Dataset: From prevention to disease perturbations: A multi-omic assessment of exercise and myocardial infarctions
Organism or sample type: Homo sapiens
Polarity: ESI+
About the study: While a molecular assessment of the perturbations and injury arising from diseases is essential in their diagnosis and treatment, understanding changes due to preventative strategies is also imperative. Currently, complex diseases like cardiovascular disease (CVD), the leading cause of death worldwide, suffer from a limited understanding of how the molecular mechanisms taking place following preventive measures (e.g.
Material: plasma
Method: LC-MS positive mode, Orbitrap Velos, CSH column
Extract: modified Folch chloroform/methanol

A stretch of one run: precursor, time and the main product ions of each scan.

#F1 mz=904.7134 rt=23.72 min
+++ (>40%):
183.9643 844.6196
++ (10-40%):
592.5316 843.5646 845.6099
+ (<10%):
721.5673 846.6188

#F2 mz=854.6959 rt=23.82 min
+++ (>40%):
184.0203
++ (10-40%):
794.5530 795.5457
+ (<10%):
184.9685

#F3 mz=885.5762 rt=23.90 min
+++ (>40%):
679.4091
++ (10-40%):
665.4086
+ (<10%):
459.2350 551.3279 609.3449 797.5158

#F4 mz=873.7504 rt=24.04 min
+++ (>40%):
635.4052 690.5329 814.7202 837.7899 855.6954 856.6074
++ (10-40%):
309.2774 489.4434 599.6095 633.4078 691.2051 778.8026 813.7377 815.7004 838.7742
+ (<10%):
184.0530 413.1094 468.2335 512.3284 526.2764 693.7838 704.6401 705.6165 803.6387 809.6309 811.2262 827.6626 839.6938

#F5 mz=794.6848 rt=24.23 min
+++ (>40%):
184.0734 264.2685 265.2717
++ (10-40%):
252.2687 282.2792
+ (<10%):
253.2721 283.2823 617.6426

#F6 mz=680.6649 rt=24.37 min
+++ (>40%):
662.6320
++ (10-40%):
604.6137 622.6194 663.5952
+ (<10%):
422.4571 624.4698 644.6476

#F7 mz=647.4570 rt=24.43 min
+++ (>40%):
647.4598
++ (10-40%):
441.2930
+ (<10%):
147.1173 189.1643 291.1151 347.1780 348.1812 385.2303 403.2409 442.2960 591.3975 592.4012

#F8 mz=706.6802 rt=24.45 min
+++ (>40%):
453.2184 579.3593 580.3625
++ (10-40%):
327.0779 454.2222
+ (<10%):
328.0805

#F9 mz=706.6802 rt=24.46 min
+++ (>40%):
579.3245 580.3198
++ (10-40%):
453.1707 630.6313 648.5327
+ (<10%):
454.2327 688.5640

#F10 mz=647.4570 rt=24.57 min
+++ (>40%):
647.4586
++ (10-40%):
441.2921
+ (<10%):
147.1170 189.1640 291.1145 347.1773 385.2296 403.2401 442.2953 591.3964 592.4003

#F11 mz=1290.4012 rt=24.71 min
+++ (>40%):
1231.8700 1261.0957 1271.5637 1272.4806 1273.4779
++ (10-40%):
654.7349 683.5465 838.0139 862.0991 1007.7009 1016.6460 1027.5653 1090.7642 1093.9702 1136.6810 1147.1133 1154.9275 1171.6545 1172.5194 1173.7292 1174.8334 1199.9713 1230.7546 1235.8350 1236.8646 1247.5981 1248.8359 1252.7322

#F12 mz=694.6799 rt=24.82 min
+++ (>40%):
676.6304
++ (10-40%):
618.6759 636.5163
+ (<10%):
658.6052 659.6425 675.4692 677.6115

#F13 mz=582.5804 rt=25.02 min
+++ (>40%):
298.3133 311.2873 582.5732

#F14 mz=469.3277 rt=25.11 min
+++ (>40%):
469.3343
++ (10-40%):
329.1709 451.5037
+ (<10%):
171.0924 283.1344 409.3900 411.1918 450.6517 452.4705 460.8679

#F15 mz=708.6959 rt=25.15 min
+++ (>40%):
632.6052 650.6014
++ (10-40%):
690.7031 691.6473
+ (<10%):
411.4437 580.4706 663.3480 673.6321

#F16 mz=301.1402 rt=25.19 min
+++ (>40%):
283.0789
++ (10-40%):
171.1114 173.1766 200.1710 208.1993 245.1086 265.2589 284.1309
+ (<10%):
143.0982 189.1984 195.2396 197.1491 199.1912 212.9886 215.1592 227.0125 254.2596 257.0925 267.1092 270.0667 273.1680

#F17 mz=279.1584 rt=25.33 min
+++ (>40%):
149.0234

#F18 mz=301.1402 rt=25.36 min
+++ (>40%):
245.0716 283.0415
++ (10-40%):
157.0887 171.0147 191.1354 193.1334 201.0555 210.7987 213.2204 240.1977 284.3178
+ (<10%):
149.1151 184.9883 209.0298 217.1062 241.2323 244.0366 255.2624 258.9459

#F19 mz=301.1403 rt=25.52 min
+++ (>40%):
245.2801 301.1387
++ (10-40%):
189.0398 269.2306 283.2764
+ (<10%):
170.1789 170.9574 184.9751 203.1778 240.0115 241.0651 265.2710 266.2119 272.7974 283.8843 289.9172

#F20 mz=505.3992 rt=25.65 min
+++ (>40%):
253.0228 487.4417 497.0364
++ (10-40%):
151.1344 175.1601 268.8419 332.2829 445.2415 447.2193 463.2404 486.5641 488.2606 496.1010
+ (<10%):
111.0944 123.1309 221.0193 267.1094 281.0912 283.0319 300.8518 323.1974 324.9418 349.1317 404.1957 429.3269 448.1001 461.7529 469.2910

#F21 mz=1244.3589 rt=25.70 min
+++ (>40%):
1227.0731 1228.0155
++ (10-40%):
1229.9716
+ (<10%):
895.7020 986.4088 1017.0449 1113.0836 1170.9198 1186.6748 1187.4629 1199.6086 1202.0145 1208.1442 1208.9866 1212.8662 1214.6658 1216.4818 1226.2797

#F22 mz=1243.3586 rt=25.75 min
+++ (>40%):
1225.9171
++ (10-40%):
118.0856 201.0134 215.2435 245.2283 375.6561 464.7766 464.8661 806.4558 1075.3320

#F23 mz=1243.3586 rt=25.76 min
+++ (>40%):
1225.8356 1226.9122
+ (<10%):
1185.9596

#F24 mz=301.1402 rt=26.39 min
+++ (>40%):
171.1200 240.0740 241.1115 245.0834 245.9581 273.0927 282.2434 283.1692 284.1687
++ (10-40%):
99.0917 110.1310 127.9313 137.0977 159.1920 165.1157 209.1137 219.2804 225.0521 259.2216 261.2697 266.1530 269.0270 270.9659 272.3105

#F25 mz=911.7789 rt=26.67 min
+++ (>40%):
910.1982

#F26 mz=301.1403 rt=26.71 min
+++ (>40%):
171.1441 189.0962 245.0670 283.2164
++ (10-40%):
106.1451 121.0902 135.0207 159.1183 185.0705 208.2140 212.2274 241.2321 255.3163 263.2717 265.1285
+ (<10%):
127.1337 157.1072 217.0378 218.9994 229.9869 233.2454 256.1656 257.0244 284.1433

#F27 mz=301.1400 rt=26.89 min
+++ (>40%):
245.1532 283.1779
++ (10-40%):
96.1062 151.0472 183.1374 193.2200 202.0496 211.0472 217.2056 242.2887 243.9125 259.0922 260.0117 282.2955
+ (<10%):
160.9903 171.1028 189.1323 226.2794 254.2539 255.0661

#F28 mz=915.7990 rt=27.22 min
+++ (>40%):
577.5234 599.5023 611.5010 633.4849 637.5220 659.5035
++ (10-40%):
94.9719 95.0849 130.8601 180.7943 190.8436 193.1134 239.2397 267.1500 307.7882 423.7327 571.9748 620.6650 635.4894 645.4869 718.5521 911.8839

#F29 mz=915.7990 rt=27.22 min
+++ (>40%):
599.5097 633.4548 659.4947
++ (10-40%):
577.5750 585.4741 611.5624 635.5585 645.4643 647.5596 673.5897 897.1752 897.9642
+ (<10%):
339.2064 575.4377 576.5561 586.7074 613.6340 614.5217 623.5068 634.3782 637.5318 660.5533 855.7515 898.7471

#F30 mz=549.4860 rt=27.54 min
+++ (>40%):
211.1704 237.1913 239.1777 265.2116 549.4914
++ (10-40%):
121.0830 123.1014 135.0902 137.1022 149.1182 151.1005 219.1779 247.2144 285.2863 293.1522 313.2581 321.3143 475.4292
+ (<10%):
125.1604 139.1232 153.1226 163.1665 165.1428 177.2131 221.2685 530.4929
